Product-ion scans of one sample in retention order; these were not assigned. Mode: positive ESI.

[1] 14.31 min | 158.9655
146.0867 [100]
145.0765 [99]
144.0868 [25]
131.0627 [25]
118.0622 [20]
104.0529 [40]

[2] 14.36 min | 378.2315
378.2297 [38]
376.4567 [7]
376.3872 [10]
376.2904 [10]
362.1839 [10]
362.1157 [7]
359.1565 [8]
349.1457 [6]
334.9719 [11]
330.1089 [8]
309.9917 [8]
243.9321 [8]
226.9681 [13]
198.9542 [8]
173.0859 [13]
169.9890 [19]
167.9930 [100]
159.1128 [6]
158.9704 [8]
150.1331 [8]
136.0255 [5]
107.9706 [10]

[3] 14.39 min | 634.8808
632.8598 [13]
632.5115 [29]
632.1033 [10]
631.5997 [15]
631.4831 [27]
597.4544 [16]
596.3195 [10]
574.4216 [10]
550.3671 [10]
431.9520 [10]
430.9143 [16]
420.8727 [10]
401.2500 [14]
398.2481 [23]
362.9260 [20]
338.9612 [10]
314.0591 [11]
312.3333 [11]
294.9402 [10]
283.2665 [10]
282.3228 [10]
226.9550 [17]
189.1438 [10]
172.1158 [10]
158.9647 [38]
150.1269 [100]
121.1046 [10]
110.1006 [10]

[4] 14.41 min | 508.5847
508.5807 [100]
506.5639 [9]
506.4663 [8]
506.4537 [14]
506.3682 [5]
505.4341 [9]
505.3120 [4]
493.5407 [4]
471.3644 [7]
469.3467 [4]
464.5299 [4]
450.9561 [5]
356.3600 [5]
311.0091 [4]
271.3205 [5]
256.2979 [5]
256.2671 [5]
237.2462 [5]
212.1102 [6]
199.1803 [9]
192.9981 [4]
182.1000 [6]
172.1134 [4]
150.1283 [8]
148.9359 [4]
137.1328 [5]
134.9993 [4]
95.0870 [6]

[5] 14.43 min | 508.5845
508.5816 [100]
506.5146 [5]
506.4746 [18]
506.4454 [10]
505.4364 [4]
505.3403 [4]
492.5402 [6]
471.3594 [8]
470.3492 [4]
469.3489 [4]
440.9456 [6]
435.3095 [4]
407.2870 [4]
392.8904 [5]
305.3112 [4]
284.3048 [5]
283.3139 [4]
270.3282 [5]
270.2857 [4]
256.2998 [4]
256.2704 [7]
254.2437 [4]
216.9153 [4]
214.2590 [4]
200.9526 [4]
199.1315 [4]
172.1213 [4]
150.1260 [4]

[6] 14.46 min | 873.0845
873.0816 [30]
870.7357 [12]
869.7106 [30]
840.9600 [13]
838.8605 [14]
834.6982 [12]
816.6506 [12]
808.8436 [13]
747.5421 [12]
736.8357 [13]
598.8477 [12]
591.4851 [13]
513.3937 [12]
509.2266 [14]
498.8919 [14]
494.5576 [17]
430.9190 [20]
312.1826 [12]
310.1956 [14]
298.2173 [13]
265.1506 [13]
227.9493 [14]
226.9527 [41]
151.1544 [12]
151.1269 [15]
150.1446 [13]
150.1268 [100]
136.1117 [14]

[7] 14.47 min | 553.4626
553.4572 [100]
551.6328 [94]
551.5781 [9]
551.4313 [10]
551.3586 [11]
550.6274 [83]
550.5083 [10]
550.4524 [9]
516.4513 [10]
515.3303 [10]
512.3618 [10]
493.5521 [15]
402.0148 [11]
352.8930 [9]
352.0867 [10]
347.1413 [14]
296.3302 [10]
292.1279 [9]
272.1409 [12]
243.9388 [9]
242.2477 [9]
226.9491 [15]
216.9230 [11]
158.9601 [18]
150.1294 [12]
135.0018 [12]
129.9852 [9]
93.0699 [11]

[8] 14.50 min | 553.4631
553.4592 [100]
551.6306 [42]
551.3665 [7]
550.6246 [57]
550.5456 [6]
534.5584 [5]
530.7141 [6]
513.3177 [6]
508.5314 [6]
495.3959 [5]
492.5474 [5]
484.2043 [6]
404.2928 [5]
364.2293 [8]
362.9201 [5]
353.3391 [6]
352.8913 [5]
320.0096 [7]
282.3136 [5]
269.3120 [5]
268.3032 [6]
268.2596 [6]
226.9529 [5]
172.1125 [6]
158.9602 [5]
150.1286 [10]
130.1624 [5]
125.0236 [6]

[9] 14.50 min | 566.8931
564.6494 [18]
564.5118 [14]
533.3536 [18]
525.4182 [15]
521.5705 [27]
498.8837 [14]
432.9797 [13]
431.9243 [13]
430.9123 [61]
401.9273 [13]
364.9361 [14]
363.9293 [16]
363.7821 [14]
362.9267 [37]
325.2644 [17]
303.1733 [17]
297.0091 [19]
282.2768 [14]
270.3221 [16]
254.2717 [13]
229.2381 [16]
227.9623 [14]
226.9497 [100]
214.2652 [18]
159.9655 [17]
158.9637 [25]
150.1263 [22]
121.0853 [17]

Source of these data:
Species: Streptococcus mutans
MS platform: maXis
Material: biofilm extract
Data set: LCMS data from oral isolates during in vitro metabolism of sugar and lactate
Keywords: oral bacteria
Accession: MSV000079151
